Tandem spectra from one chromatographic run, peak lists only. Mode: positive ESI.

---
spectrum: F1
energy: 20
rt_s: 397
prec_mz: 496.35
x: [86.10, 104.11, 105.11, 184.08, 185.08, 478.34, 496.35]
intensity: [2, 60, 3, 100, 5, 5, 87]

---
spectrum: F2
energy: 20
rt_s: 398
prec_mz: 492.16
x: [86.10, 104.11, 184.08, 258.12, 313.28, 478.34]
intensity: [3, 75, 100, 2, 3, 8]

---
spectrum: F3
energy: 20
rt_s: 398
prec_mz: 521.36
x: [86.10, 104.11, 105.11, 184.08, 185.08, 504.35, 506.37, 521.35]
intensity: [3, 76, 3, 100, 4, 2, 4, 5]

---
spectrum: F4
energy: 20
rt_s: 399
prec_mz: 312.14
x: [91.06, 180.09]
intensity: [46, 100]

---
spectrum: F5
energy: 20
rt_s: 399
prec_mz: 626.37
x: [414.31, 415.31, 432.32, 450.33, 626.36]
intensity: [100, 38, 34, 24, 23]

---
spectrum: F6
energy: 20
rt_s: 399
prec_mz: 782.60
x: [184.08, 782.58]
intensity: [100, 71]

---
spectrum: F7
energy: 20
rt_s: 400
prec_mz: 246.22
x: [246.21]
intensity: [100]

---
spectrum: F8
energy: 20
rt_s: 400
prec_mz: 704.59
x: [184.08, 185.08, 518.33, 701.57, 702.57, 704.59]
intensity: [100, 7, 3, 5, 6, 23]

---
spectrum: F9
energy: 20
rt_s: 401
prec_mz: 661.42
x: [413.31, 431.32, 448.32, 449.33]
intensity: [61, 81, 100, 50]

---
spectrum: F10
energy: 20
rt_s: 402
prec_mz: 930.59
x: [496.35, 497.35, 498.35, 520.35, 522.36, 524.38, 525.39]
intensity: [100, 25, 4, 4, 7, 11, 3]

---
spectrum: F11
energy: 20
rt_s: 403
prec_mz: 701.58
x: [184.08, 185.08, 683.43, 683.94, 701.57]
intensity: [100, 4, 4, 3, 13]

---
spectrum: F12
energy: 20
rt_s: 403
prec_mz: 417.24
x: [103.04, 155.02]
intensity: [84, 100]

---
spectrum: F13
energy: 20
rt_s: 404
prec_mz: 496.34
x: [86.10, 104.11, 105.11, 184.08, 185.08, 478.34, 496.35]
intensity: [3, 60, 3, 100, 5, 5, 87]

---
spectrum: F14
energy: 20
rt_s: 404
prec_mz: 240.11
x: [240.11]
intensity: [100]

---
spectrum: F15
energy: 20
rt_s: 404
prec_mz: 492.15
x: [86.10, 104.11, 184.08, 258.12, 313.28, 478.34]
intensity: [5, 80, 100, 2, 2, 8]

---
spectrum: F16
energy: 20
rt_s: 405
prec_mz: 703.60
x: [184.08, 185.08, 496.35, 683.94, 701.57, 703.58]
intensity: [100, 6, 4, 5, 15, 39]

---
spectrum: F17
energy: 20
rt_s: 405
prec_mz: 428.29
x: [71.09, 83.09, 85.10, 95.09, 98.99, 155.02, 173.03, 239.24, 311.26, 313.28, 314.28, 391.23, 393.25, 394.25]
intensity: [9, 5, 7, 10, 11, 56, 9, 11, 7, 100, 21, 4, 84, 18]

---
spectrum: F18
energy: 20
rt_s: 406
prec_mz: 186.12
x: [100.08, 128.08]
intensity: [26, 100]

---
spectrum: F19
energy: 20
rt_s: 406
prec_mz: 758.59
x: [184.08, 185.08, 496.35, 743.44, 758.58]
intensity: [99, 6, 7, 9, 100]

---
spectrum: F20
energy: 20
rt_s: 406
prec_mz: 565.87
x: [104.11, 184.08]
intensity: [100, 84]

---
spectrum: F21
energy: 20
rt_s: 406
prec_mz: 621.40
x: [414.31]
intensity: [100]

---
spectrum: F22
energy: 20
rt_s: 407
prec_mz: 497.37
x: [86.10, 104.11, 105.11, 184.08, 185.08, 478.34, 497.35]
intensity: [3, 64, 3, 100, 5, 5, 24]

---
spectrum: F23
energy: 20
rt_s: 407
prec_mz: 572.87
x: [184.08, 565.37, 565.87, 570.36]
intensity: [54, 76, 80, 100]

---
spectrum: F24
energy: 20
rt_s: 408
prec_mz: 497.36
x: [86.10, 104.11, 105.11, 184.08, 185.08, 478.34, 497.35]
intensity: [3, 61, 3, 100, 5, 4, 23]

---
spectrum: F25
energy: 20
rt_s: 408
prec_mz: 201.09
x: [84.05, 88.04, 90.06]
intensity: [100, 91, 94]

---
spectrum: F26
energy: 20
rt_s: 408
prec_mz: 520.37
x: [86.10, 104.11, 105.11, 184.08, 185.08, 258.12, 504.35, 506.37, 518.33, 520.35]
intensity: [4, 90, 3, 100, 3, 2, 4, 4, 3, 32]

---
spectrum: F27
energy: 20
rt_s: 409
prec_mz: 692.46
x: [184.08, 518.33, 676.43, 676.93, 683.44]
intensity: [100, 48, 62, 46, 49]

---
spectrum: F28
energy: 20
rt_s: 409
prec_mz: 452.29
x: [81.07, 95.09, 98.99, 155.02, 173.03, 263.24, 265.26, 337.28, 338.28, 339.30, 340.30, 417.25, 418.25, 419.26]
intensity: [10, 14, 18, 63, 16, 35, 14, 100, 22, 49, 9, 58, 10, 30]

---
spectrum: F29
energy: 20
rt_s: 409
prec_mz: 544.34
x: [104.11, 184.08, 528.35, 544.35]
intensity: [78, 75, 8, 100]

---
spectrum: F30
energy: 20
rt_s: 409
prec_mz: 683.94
x: [676.43]
intensity: [100]

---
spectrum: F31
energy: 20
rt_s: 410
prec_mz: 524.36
x: [86.10, 104.11, 105.11, 184.08, 185.08, 258.12, 504.35, 506.37, 522.36, 524.38]
intensity: [3, 78, 4, 99, 5, 2, 2, 5, 37, 100]

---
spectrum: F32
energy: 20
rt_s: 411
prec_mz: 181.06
x: [69.04]
intensity: [100]

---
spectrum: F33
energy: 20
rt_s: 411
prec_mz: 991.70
x: [496.35, 497.35, 599.45, 989.67, 991.68]
intensity: [13, 3, 1, 3, 100]

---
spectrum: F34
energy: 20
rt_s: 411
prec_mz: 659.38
x: [413.31, 430.30, 431.32, 448.32, 466.32, 467.33, 642.35, 642.40, 659.39]
intensity: [44, 74, 56, 100, 60, 40, 82, 44, 43]

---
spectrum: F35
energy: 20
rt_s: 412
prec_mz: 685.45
x: [184.08]
intensity: [100]

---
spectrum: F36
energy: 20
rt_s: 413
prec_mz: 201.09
x: [84.05, 88.04, 90.06]
intensity: [100, 32, 52]

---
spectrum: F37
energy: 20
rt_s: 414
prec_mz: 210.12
x: [75.05, 101.04]
intensity: [77, 100]

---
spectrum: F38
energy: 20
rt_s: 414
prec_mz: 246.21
x: [113.04, 246.21]
intensity: [100, 92]

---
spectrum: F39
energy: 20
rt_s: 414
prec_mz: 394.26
x: [120.09, 155.02]
intensity: [43, 100]

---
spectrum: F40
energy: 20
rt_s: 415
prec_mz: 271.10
x: [122.03, 139.05]
intensity: [36, 100]

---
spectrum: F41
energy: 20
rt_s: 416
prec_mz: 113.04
x: [86.06]
intensity: [100]

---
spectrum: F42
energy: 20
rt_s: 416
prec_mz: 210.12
x: [101.05, 130.13]
intensity: [100, 44]

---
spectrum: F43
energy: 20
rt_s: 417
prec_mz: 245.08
x: [113.04]
intensity: [100]

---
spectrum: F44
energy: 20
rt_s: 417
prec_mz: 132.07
x: [73.07, 86.06]
intensity: [100, 66]

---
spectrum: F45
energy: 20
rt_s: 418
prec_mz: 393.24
x: [120.09, 155.02, 235.11]
intensity: [100, 84, 74]

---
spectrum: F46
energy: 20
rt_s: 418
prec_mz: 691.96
x: [184.08, 676.43, 676.94, 677.44, 683.44, 689.58]
intensity: [100, 99, 52, 52, 65, 47]

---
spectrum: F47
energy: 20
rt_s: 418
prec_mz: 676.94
x: [184.08, 663.46, 676.56]
intensity: [100, 13, 22]

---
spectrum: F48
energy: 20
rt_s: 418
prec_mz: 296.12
x: [87.05, 296.12]
intensity: [100, 92]

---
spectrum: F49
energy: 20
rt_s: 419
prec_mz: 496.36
x: [86.10, 104.11, 105.11, 184.08, 185.08, 478.34, 496.35]
intensity: [3, 66, 3, 100, 5, 5, 89]

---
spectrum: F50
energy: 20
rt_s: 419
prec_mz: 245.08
x: [113.04]
intensity: [100]

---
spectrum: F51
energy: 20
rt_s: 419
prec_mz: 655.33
x: [113.04, 313.28, 393.25]
intensity: [55, 39, 100]

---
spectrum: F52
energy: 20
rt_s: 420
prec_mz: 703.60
x: [184.08, 185.08, 496.35, 683.95, 697.95, 701.57, 703.58]
intensity: [100, 4, 3, 3, 3, 12, 43]

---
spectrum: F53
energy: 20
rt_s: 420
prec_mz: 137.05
x: [110.04, 137.05]
intensity: [33, 100]

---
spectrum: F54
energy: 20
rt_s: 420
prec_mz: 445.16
x: [113.04, 201.09]
intensity: [75, 100]

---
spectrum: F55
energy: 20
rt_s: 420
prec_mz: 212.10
x: [212.10]
intensity: [100]

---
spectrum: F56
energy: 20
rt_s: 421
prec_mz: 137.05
x: [110.04, 137.05]
intensity: [23, 100]

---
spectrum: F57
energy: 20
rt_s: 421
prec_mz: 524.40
x: [86.10, 104.11, 105.11, 184.08, 185.08, 258.12, 506.37, 522.36, 524.38]
intensity: [3, 72, 4, 89, 5, 2, 5, 35, 100]

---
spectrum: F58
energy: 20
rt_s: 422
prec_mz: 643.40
x: [412.30, 414.31, 415.32, 430.30, 432.32, 450.33, 626.36, 627.37, 627.91]
intensity: [23, 82, 29, 100, 76, 41, 47, 23, 29]

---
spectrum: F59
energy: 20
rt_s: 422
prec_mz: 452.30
x: [95.09, 98.99, 109.11, 155.02, 173.03, 245.23, 263.24, 265.26, 337.28, 338.29, 339.30, 417.25, 418.25, 419.26]
intensity: [14, 20, 11, 62, 15, 15, 33, 11, 100, 22, 36, 46, 14, 32]

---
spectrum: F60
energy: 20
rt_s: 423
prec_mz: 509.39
x: [104.11, 184.08, 509.39]
intensity: [100, 42, 20]

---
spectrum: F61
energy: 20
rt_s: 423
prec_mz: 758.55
x: [184.08, 518.33, 738.97, 739.48, 739.97, 758.58]
intensity: [100, 8, 9, 9, 8, 99]

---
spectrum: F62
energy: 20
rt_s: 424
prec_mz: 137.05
x: [110.04, 119.04, 137.05]
intensity: [18, 17, 100]

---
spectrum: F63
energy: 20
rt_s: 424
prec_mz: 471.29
x: [95.09, 98.99, 104.11, 155.02, 173.03, 184.08, 239.24, 311.26, 313.28, 314.28, 393.25, 394.25, 468.31, 469.32]
intensity: [10, 10, 11, 51, 9, 15, 8, 8, 93, 19, 100, 19, 9, 21]

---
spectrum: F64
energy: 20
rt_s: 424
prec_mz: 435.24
x: [155.02, 337.28, 339.30]
intensity: [65, 100, 51]

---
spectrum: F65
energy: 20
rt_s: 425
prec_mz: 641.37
x: [412.29, 414.31, 430.30, 432.32, 450.33, 626.36]
intensity: [47, 84, 100, 87, 46, 41]

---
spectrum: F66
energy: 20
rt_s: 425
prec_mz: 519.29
x: [86.10, 104.11, 105.11, 184.08, 185.08, 258.12, 287.24, 339.29, 363.30, 459.26, 502.34, 504.35]
intensity: [4, 98, 3, 100, 4, 4, 3, 3, 2, 4, 4, 5]

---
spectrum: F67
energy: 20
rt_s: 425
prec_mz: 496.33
x: [86.10, 104.11, 105.11, 184.08, 185.08, 478.34, 496.35]
intensity: [4, 74, 4, 99, 5, 6, 100]

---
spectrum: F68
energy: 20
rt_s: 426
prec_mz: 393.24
x: [120.09, 155.02, 235.11]
intensity: [53, 100, 40]

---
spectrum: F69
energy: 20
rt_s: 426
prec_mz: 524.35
x: [86.10, 104.11, 105.11, 184.08, 185.08, 258.12, 504.35, 506.37, 507.37, 522.36, 524.38]
intensity: [4, 73, 4, 76, 5, 2, 2, 5, 2, 34, 100]

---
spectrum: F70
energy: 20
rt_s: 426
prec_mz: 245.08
x: [97.03, 113.04, 115.05, 144.09, 146.07, 188.08, 211.08]
intensity: [33, 100, 49, 23, 49, 82, 23]

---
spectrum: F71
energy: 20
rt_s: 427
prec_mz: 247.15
x: [97.03, 113.04, 115.05, 146.06, 188.08]
intensity: [46, 48, 61, 73, 100]

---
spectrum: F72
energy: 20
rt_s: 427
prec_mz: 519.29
x: [86.10, 98.99, 104.11, 105.12, 173.03, 184.08, 269.23, 287.24, 361.28, 363.30, 443.26, 502.34, 504.35]
intensity: [6, 4, 100, 4, 4, 100, 3, 8, 4, 4, 3, 4, 7]

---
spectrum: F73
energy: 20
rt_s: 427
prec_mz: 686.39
x: [184.08, 414.31, 430.30, 432.32, 626.36]
intensity: [100, 88, 89, 65, 53]

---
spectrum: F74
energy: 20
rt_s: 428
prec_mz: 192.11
x: [192.11]
intensity: [100]

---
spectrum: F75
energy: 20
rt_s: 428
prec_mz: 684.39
x: [414.31, 430.30, 432.32]
intensity: [76, 100, 49]

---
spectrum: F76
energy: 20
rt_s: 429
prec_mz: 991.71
x: [496.35, 497.36, 599.44, 989.68, 991.68]
intensity: [16, 4, 2, 3, 100]

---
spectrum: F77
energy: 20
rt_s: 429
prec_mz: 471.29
x: [95.09, 98.99, 109.10, 155.02, 173.03, 184.08, 239.24, 311.27, 313.28, 314.28, 391.23, 393.25, 394.25, 469.32]
intensity: [6, 11, 6, 54, 10, 5, 9, 7, 86, 19, 7, 100, 21, 10]

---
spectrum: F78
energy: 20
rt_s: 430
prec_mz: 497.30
x: [86.10, 104.11, 105.12, 155.02, 184.08, 185.08, 258.12, 478.34, 497.35]
intensity: [5, 74, 4, 2, 100, 6, 2, 5, 33]

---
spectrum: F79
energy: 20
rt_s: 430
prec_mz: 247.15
x: [97.03, 115.06, 118.07, 146.07, 188.08]
intensity: [26, 38, 40, 82, 100]

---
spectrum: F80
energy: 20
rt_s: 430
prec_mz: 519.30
x: [86.10, 104.11, 105.12, 184.08, 185.08, 269.23, 287.24, 361.28, 363.29, 441.25, 459.26, 502.34, 504.35]
intensity: [7, 90, 3, 100, 5, 3, 8, 6, 4, 3, 5, 3, 5]

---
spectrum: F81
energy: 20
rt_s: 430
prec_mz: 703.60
x: [184.08, 185.08, 701.56, 703.58]
intensity: [100, 4, 12, 51]

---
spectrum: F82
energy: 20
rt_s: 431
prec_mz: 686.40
x: [184.08, 430.30, 432.32]
intensity: [100, 95, 90]

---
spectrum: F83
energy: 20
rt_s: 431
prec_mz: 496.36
x: [86.10, 104.11, 105.11, 155.02, 184.08, 185.08, 478.34, 496.35]
intensity: [3, 73, 4, 3, 100, 5, 7, 98]

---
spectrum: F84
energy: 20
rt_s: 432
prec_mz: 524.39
x: [86.10, 104.11, 105.11, 184.08, 185.08, 504.35, 506.37, 507.37, 522.36, 524.38]
intensity: [3, 68, 4, 71, 3, 2, 4, 2, 34, 100]

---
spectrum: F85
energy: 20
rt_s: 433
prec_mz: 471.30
x: [95.09, 98.99, 109.11, 155.02, 173.03, 184.08, 239.24, 311.26, 313.28, 314.28, 391.23, 393.25, 394.25, 469.32]
intensity: [7, 10, 5, 51, 11, 5, 17, 9, 96, 23, 6, 100, 19, 6]

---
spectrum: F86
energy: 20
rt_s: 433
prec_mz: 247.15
x: [115.05, 118.07, 144.09, 146.06, 188.08]
intensity: [15, 34, 28, 76, 100]

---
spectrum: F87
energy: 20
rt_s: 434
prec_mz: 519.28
x: [86.10, 104.11, 155.01, 184.08, 258.11, 287.24, 361.28, 363.29, 459.26, 502.33, 504.35]
intensity: [6, 92, 3, 100, 3, 5, 4, 3, 6, 4, 7]

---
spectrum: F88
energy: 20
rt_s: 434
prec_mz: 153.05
x: [110.04, 153.05]
intensity: [100, 86]

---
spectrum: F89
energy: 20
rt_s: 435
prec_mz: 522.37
x: [86.10, 104.11, 105.11, 184.08, 185.08, 258.12, 504.35, 506.37, 520.35, 522.36]
intensity: [4, 81, 3, 100, 5, 2, 2, 6, 16, 53]

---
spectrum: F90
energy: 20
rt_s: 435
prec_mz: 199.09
x: [124.06, 157.08, 181.08]
intensity: [44, 100, 97]

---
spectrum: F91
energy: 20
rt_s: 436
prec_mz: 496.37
x: [86.10, 104.11, 105.11, 184.08, 185.08, 478.34, 496.35]
intensity: [3, 74, 3, 95, 6, 6, 100]

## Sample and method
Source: Homo sapiens
Mass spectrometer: Bruker Impact II QqTOF
Material: serum
Clinical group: compensated NAFLD-related cirrhosis
Method: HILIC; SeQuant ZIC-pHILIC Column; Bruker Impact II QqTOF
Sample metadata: chromatography: HILIC; SeQuant ZIC-pHILIC Column
Title: Cirrhosis-related metabolomics study
